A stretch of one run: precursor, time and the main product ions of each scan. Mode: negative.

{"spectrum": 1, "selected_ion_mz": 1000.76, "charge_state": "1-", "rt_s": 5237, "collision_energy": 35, "ions": [
  {"peak_mz": 295.37, "intensity": 174},
  {"peak_mz": 480.52, "intensity": 30},
  {"peak_mz": 687.91, "intensity": 139},
  {"peak_mz": 688.88, "intensity": 229},
  {"peak_mz": 689.68, "intensity": 604},
  {"peak_mz": 690.54, "intensity": 999},
  {"peak_mz": 940.77, "intensity": 23},
  {"peak_mz": 941.56, "intensity": 52}
]}

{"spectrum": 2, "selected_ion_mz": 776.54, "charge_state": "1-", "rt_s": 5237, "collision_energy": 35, "ions": [
  {"peak_mz": 241.30, "intensity": 98},
  {"peak_mz": 277.33, "intensity": 26},
  {"peak_mz": 295.31, "intensity": 95},
  {"peak_mz": 466.40, "intensity": 483},
  {"peak_mz": 688.41, "intensity": 48},
  {"peak_mz": 689.50, "intensity": 22},
  {"peak_mz": 716.44, "intensity": 999},
  {"peak_mz": 717.41, "intensity": 21}
]}

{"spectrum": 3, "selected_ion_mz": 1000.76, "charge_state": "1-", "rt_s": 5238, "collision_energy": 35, "ions": [
  {"peak_mz": 295.21, "intensity": 181},
  {"peak_mz": 296.21, "intensity": 81},
  {"peak_mz": 481.47, "intensity": 45},
  {"peak_mz": 690.42, "intensity": 926},
  {"peak_mz": 691.45, "intensity": 999},
  {"peak_mz": 942.66, "intensity": 66}
]}

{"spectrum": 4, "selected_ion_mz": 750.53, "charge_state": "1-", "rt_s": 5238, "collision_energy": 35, "ions": [
  {"peak_mz": 690.71, "intensity": 197},
  {"peak_mz": 691.45, "intensity": 999}
]}

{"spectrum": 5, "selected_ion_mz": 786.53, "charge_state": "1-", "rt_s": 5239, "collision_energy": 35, "ions": [
  {"peak_mz": 279.30, "intensity": 22},
  {"peak_mz": 283.36, "intensity": 58},
  {"peak_mz": 415.29, "intensity": 39},
  {"peak_mz": 417.34, "intensity": 41},
  {"peak_mz": 419.39, "intensity": 123},
  {"peak_mz": 437.33, "intensity": 36},
  {"peak_mz": 699.38, "intensity": 999}
]}

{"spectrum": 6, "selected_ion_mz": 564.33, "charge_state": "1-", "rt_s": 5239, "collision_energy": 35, "ions": [
  {"peak_mz": 279.39, "intensity": 25},
  {"peak_mz": 504.34, "intensity": 999}
]}

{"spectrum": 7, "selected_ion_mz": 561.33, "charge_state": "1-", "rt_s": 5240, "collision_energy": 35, "ions": [
  {"peak_mz": 253.12, "intensity": 51},
  {"peak_mz": 255.27, "intensity": 66},
  {"peak_mz": 279.25, "intensity": 673},
  {"peak_mz": 515.11, "intensity": 999}
]}

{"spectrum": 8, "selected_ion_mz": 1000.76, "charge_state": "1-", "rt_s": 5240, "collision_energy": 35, "ions": [
  {"peak_mz": 295.34, "intensity": 211},
  {"peak_mz": 296.29, "intensity": 75},
  {"peak_mz": 690.39, "intensity": 855},
  {"peak_mz": 691.43, "intensity": 999},
  {"peak_mz": 942.76, "intensity": 68}
]}

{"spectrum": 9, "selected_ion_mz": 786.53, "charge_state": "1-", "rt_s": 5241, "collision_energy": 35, "ions": [
  {"peak_mz": 279.37, "intensity": 24},
  {"peak_mz": 281.37, "intensity": 23},
  {"peak_mz": 283.41, "intensity": 66},
  {"peak_mz": 415.30, "intensity": 33},
  {"peak_mz": 417.29, "intensity": 54},
  {"peak_mz": 419.32, "intensity": 140},
  {"peak_mz": 437.29, "intensity": 51},
  {"peak_mz": 456.23, "intensity": 22},
  {"peak_mz": 699.41, "intensity": 999}
]}

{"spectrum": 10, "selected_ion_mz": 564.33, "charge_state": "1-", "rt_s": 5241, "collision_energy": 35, "ions": [
  {"peak_mz": 279.29, "intensity": 25},
  {"peak_mz": 504.32, "intensity": 999}
]}

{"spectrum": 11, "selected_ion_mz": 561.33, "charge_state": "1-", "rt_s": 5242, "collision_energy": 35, "ions": [
  {"peak_mz": 253.05, "intensity": 83},
  {"peak_mz": 255.35, "intensity": 73},
  {"peak_mz": 279.27, "intensity": 709},
  {"peak_mz": 515.11, "intensity": 999}
]}

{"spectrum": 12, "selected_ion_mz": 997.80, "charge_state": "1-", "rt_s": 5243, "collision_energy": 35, "ions": [
  {"peak_mz": 687.61, "intensity": 999},
  {"peak_mz": 938.84, "intensity": 27}
]}

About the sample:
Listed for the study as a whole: food metagenome, blank sample
Instrument: LTQ-FT (Thermo Fisher Scientific)
This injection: organism: food metagenome; food: Bread
Title: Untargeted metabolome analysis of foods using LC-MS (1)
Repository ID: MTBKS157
